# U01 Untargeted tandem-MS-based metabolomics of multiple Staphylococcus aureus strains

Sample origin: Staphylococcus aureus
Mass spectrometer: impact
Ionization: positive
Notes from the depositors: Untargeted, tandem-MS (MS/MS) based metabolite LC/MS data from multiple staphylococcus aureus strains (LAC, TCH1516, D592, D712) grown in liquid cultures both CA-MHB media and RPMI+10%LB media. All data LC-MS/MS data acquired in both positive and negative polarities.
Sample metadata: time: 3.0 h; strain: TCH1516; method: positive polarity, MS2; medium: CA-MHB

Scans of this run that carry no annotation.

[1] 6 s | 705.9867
335.9267 <5>
442.7000 <5>
452.1089 <5>
508.8035 <6>
519.9730 <5>
602.0071 <14>
602.0475 <11>
643.9123 <8>
643.9936 <43>
644.0343 <100>
645.0012 <16>
645.0482 <9>
645.0818 <7>
680.8754 <5>
685.5946 <5>

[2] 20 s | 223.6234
84.0847 <4>
98.0687 <4>
112.0231 <4>
112.0790 <6>
123.0970 <4>
125.0716 <74>
126.0769 <4>
153.0647 <14>
154.0739 <43>
181.1305 <18>
209.1294 <100>

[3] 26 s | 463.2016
104.0519 <15>
127.0848 <100>
134.0427 <40>
171.0752 <12>
175.0887 <71>
187.1040 <11>
188.0726 <10>
189.0829 <12>
199.0699 <9>
203.0850 <25>
217.0809 <21>
227.0645 <26>
233.0930 <19>
245.0754 <94>
246.0784 <9>
251.1494 <21>
261.0909 <12>
263.0868 <11>

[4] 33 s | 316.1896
86.0950 <17>
129.1055 <4>
145.0574 <4>
153.1049 <8>
169.1266 <5>
171.1182 <5>
185.1663 <10>
187.0746 <4>
201.1232 <5>
215.1396 <100>
216.1476 <13>
219.1297 <5>

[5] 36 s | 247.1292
86.1010 <8>
110.0282 <5>
110.0740 <5>
125.0715 <45>
141.1020 <4>
153.1074 <10>
156.0996 <5>
181.0995 <100>
182.1018 <24>

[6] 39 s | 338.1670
84.0416 <30>
102.0529 <26>
112.0838 <31>
130.0500 <34>
140.0830 <11>
148.0613 <22>
157.1075 <23>
181.0936 <19>
199.1083 <33>
209.0918 <11>
226.1199 <9>
227.1039 <16>
241.1313 <92>
242.1375 <12>
258.1578 <77>
259.1566 <11>
269.1208 <23>
286.1524 <100>

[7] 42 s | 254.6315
84.0473 <9>
86.0988 <8>
93.0467 <15>
95.0650 <9>
110.0732 <100>
111.0759 <6>
122.0752 <5>
125.0720 <11>
129.1053 <8>
143.1194 <6>
167.1217 <6>
190.1355 <11>
193.1006 <6>
195.1161 <16>
196.0921 <5>
227.0745 <6>
227.1020 <5>
245.1390 <5>

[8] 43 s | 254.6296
84.0491 <11>
93.0373 <8>
93.0531 <6>
95.0526 <9>
110.0702 <100>
114.0779 <6>
130.0441 <6>
167.0822 <8>
167.1169 <10>
169.0715 <7>
178.1322 <7>
195.1053 <15>
207.1320 <8>
209.0951 <9>
210.0892 <5>
219.1105 <5>
227.1081 <11>
235.1053 <7>

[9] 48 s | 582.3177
84.0773 <6>
129.0993 <100>
130.1003 <7>
212.0950 <4>
215.1307 <62>
216.1347 <8>
240.1274 <26>
241.1240 <4>
343.2213 <11>
351.1565 <11>
368.1824 <9>
465.2321 <10>
582.3124 <83>

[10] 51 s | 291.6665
84.0421 <19>
84.0794 <20>
111.0907 <7>
129.0625 <8>
129.0989 <100>
130.1008 <9>
139.0847 <11>
169.1322 <10>
177.0964 <7>
195.0776 <7>
195.1121 <6>
215.1382 <46>
216.1338 <7>
222.1209 <7>
239.1547 <5>
240.1327 <54>
241.1388 <8>
254.1498 <8>

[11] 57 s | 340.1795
110.0706 <100>
111.0736 <8>
130.0504 <17>
147.0773 <9>
155.0922 <44>
221.1050 <11>
227.1042 <11>
244.1271 <10>
248.1115 <9>
249.0968 <27>
260.1203 <9>
266.1258 <40>
287.1176 <11>
288.1110 <33>
305.1378 <26>
306.1289 <7>
323.1427 <26>
324.1438 <6>

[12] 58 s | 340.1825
110.0723 <100>
130.0507 <15>
147.0763 <15>
155.0934 <60>
186.0878 <10>
221.1063 <12>
227.1051 <14>
244.1298 <16>
248.1157 <16>
249.1005 <38>
260.1163 <10>
266.1265 <54>
267.1283 <9>
287.1278 <14>
288.1113 <38>
305.1385 <34>
306.1313 <11>
323.1465 <42>

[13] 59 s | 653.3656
129.1014 <16>
147.0741 <8>
169.1322 <6>
197.1280 <6>
244.1289 <100>
245.1328 <5>
286.1737 <10>
428.2462 <10>
564.3184 <5>

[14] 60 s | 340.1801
110.0733 <100>
130.0530 <14>
147.0796 <11>
155.0933 <50>
186.0890 <10>
221.1099 <12>
227.1115 <13>
244.1302 <11>
248.1169 <13>
249.0986 <37>
260.1215 <14>
266.1270 <54>
287.1212 <13>
288.1104 <43>
289.1158 <8>
305.1339 <37>
306.1235 <10>
323.1477 <37>

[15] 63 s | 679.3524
110.0697 <25>
155.0911 <22>
186.0905 <8>
188.0734 <10>
244.1297 <51>
245.1312 <7>
248.1131 <7>
249.0962 <17>
266.1243 <65>
267.1252 <11>
299.1664 <12>
305.1351 <13>
323.1431 <36>
408.2367 <49>
409.2402 <9>
436.2323 <100>
437.2386 <21>
679.3610 <94>

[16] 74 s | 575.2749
129.0666 <9>
133.0601 <49>
197.1293 <10>
198.0871 <12>
215.1395 <18>
216.0982 <15>
225.1229 <8>
227.1014 <7>
241.0825 <8>
243.1339 <8>
244.0911 <100>
245.0965 <12>
258.1113 <7>
328.1193 <9>
356.1109 <15>
373.1348 <51>
374.1404 <7>
486.2120 <7>

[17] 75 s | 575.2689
129.0645 <14>
133.0582 <46>
197.1302 <20>
198.0863 <13>
203.1420 <15>
215.1422 <20>
216.0978 <19>
217.1377 <12>
225.1232 <13>
241.0807 <9>
243.1327 <10>
244.0941 <100>
245.1039 <14>
328.1175 <11>
331.1619 <9>
356.1101 <15>
373.1387 <58>
428.2161 <12>

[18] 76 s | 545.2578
133.0611 <8>
175.0720 <7>
187.1097 <5>
199.1043 <8>
203.0679 <8>
213.0902 <15>
227.1050 <9>
230.1138 <100>
231.1137 <15>
235.0927 <6>
244.1297 <9>
332.1411 <7>
344.1860 <8>

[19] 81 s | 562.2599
157.0983 <10>
171.0754 <21>
182.0446 <66>
183.0434 <11>
183.1487 <100>
184.1510 <12>
203.1393 <11>
211.1445 <56>
212.1487 <11>
215.1016 <18>
244.0974 <11>
245.0715 <14>
263.0730 <39>
300.1918 <69>
301.2000 <17>
331.1620 <28>
344.1387 <11>
358.1650 <13>

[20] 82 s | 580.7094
102.0546 <10>
130.0476 <22>
147.0762 <16>
156.1017 <8>
173.1279 <8>
185.0603 <16>
199.0718 <9>
201.1229 <100>
202.1268 <15>
214.0567 <9>
227.0679 <9>
229.1161 <16>
245.0820 <11>
249.0874 <9>
262.1053 <14>
264.1099 <8>
286.1436 <8>
330.2038 <13>

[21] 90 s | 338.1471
84.0402 <46>
102.0507 <40>
116.0684 <13>
130.0468 <57>
148.0548 <35>
153.0659 <12>
155.0729 <13>
157.0962 <16>
181.0565 <77>
182.0644 <10>
187.1045 <13>
199.0654 <100>
200.0681 <10>
217.0762 <72>
218.0849 <10>
227.0632 <60>
245.0730 <74>
298.1441 <14>

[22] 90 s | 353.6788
86.0932 <15>
104.0495 <27>
110.0681 <16>
127.0853 <100>
129.0921 <21>
130.0820 <46>
147.1121 <58>
155.0824 <20>
175.0983 <24>
181.0600 <21>
188.0775 <31>
199.0710 <24>
201.1259 <33>
217.0849 <20>
227.0702 <20>
233.0998 <28>
245.0732 <37>
260.1935 <24>

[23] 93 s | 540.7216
84.0480 <9>
102.0574 <12>
130.0528 <27>
141.0981 <10>
147.0738 <27>
156.1039 <14>
185.0518 <10>
199.0748 <10>
201.1248 <100>
202.1181 <9>
217.0814 <10>
227.0638 <9>
229.1230 <20>
245.0762 <11>
256.1014 <17>
262.1032 <20>
286.1357 <13>
300.1193 <7>

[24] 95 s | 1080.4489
262.1120 <41>
484.1973 <68>
492.1937 <64>
502.2056 <68>
579.1619 <68>
579.2212 <100>
589.2522 <46>
654.2598 <49>
672.2789 <53>
690.2449 <47>
690.2898 <51>
801.2979 <57>
819.3273 <83>
852.2670 <45>
852.3345 <84>
934.2895 <53>
934.3593 <76>
1062.3832 <43>

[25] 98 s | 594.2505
127.0848 <10>
138.0557 <100>
139.0559 <8>
155.0827 <32>
202.0589 <45>
219.0824 <65>
245.0777 <11>
247.1251 <10>
256.1251 <9>
277.0959 <15>
284.1252 <21>
348.1212 <17>
392.1111 <10>
399.1586 <15>
463.1542 <23>
464.1553 <8>
530.2462 <15>
594.2495 <9>

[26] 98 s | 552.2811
110.0731 <77>
111.0764 <12>
138.0706 <12>
185.0849 <33>
201.1235 <10>
201.1378 <10>
209.1047 <31>
209.1307 <10>
213.0854 <58>
227.1115 <100>
228.0953 <9>
251.1698 <11>
298.1967 <9>
326.1627 <9>
435.2064 <9>
463.2090 <20>
463.2456 <15>
552.2834 <67>

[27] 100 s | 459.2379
84.0919 <6>
86.0925 <8>
129.0621 <6>
129.0957 <6>
130.0569 <8>
170.1139 <8>
197.1227 <11>
197.1468 <6>
199.1013 <5>
199.1185 <6>
215.1444 <37>
216.1316 <4>
217.1160 <100>
217.1822 <4>
218.1009 <7>
218.1360 <9>
225.1307 <5>
244.1427 <5>

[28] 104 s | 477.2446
124.0377 <8>
150.0528 <38>
151.0601 <42>
152.0642 <4>
157.0957 <28>
167.0790 <5>
168.0628 <23>
185.0884 <8>
210.1244 <4>
214.0491 <30>
229.1517 <100>
230.1549 <15>
249.0869 <17>

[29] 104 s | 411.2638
116.0676 <12>
171.1480 <9>
213.1202 <100>
214.1254 <10>

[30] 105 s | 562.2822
86.0984 <6>
134.0460 <9>
142.1233 <6>
173.1305 <29>
187.1433 <22>
197.1308 <47>
198.1290 <6>
198.1524 <6>
201.1227 <11>
203.0688 <8>
215.1288 <24>
249.0740 <100>
250.0734 <10>
296.2055 <17>
348.1374 <44>
349.1270 <7>
449.1726 <7>
562.2857 <7>
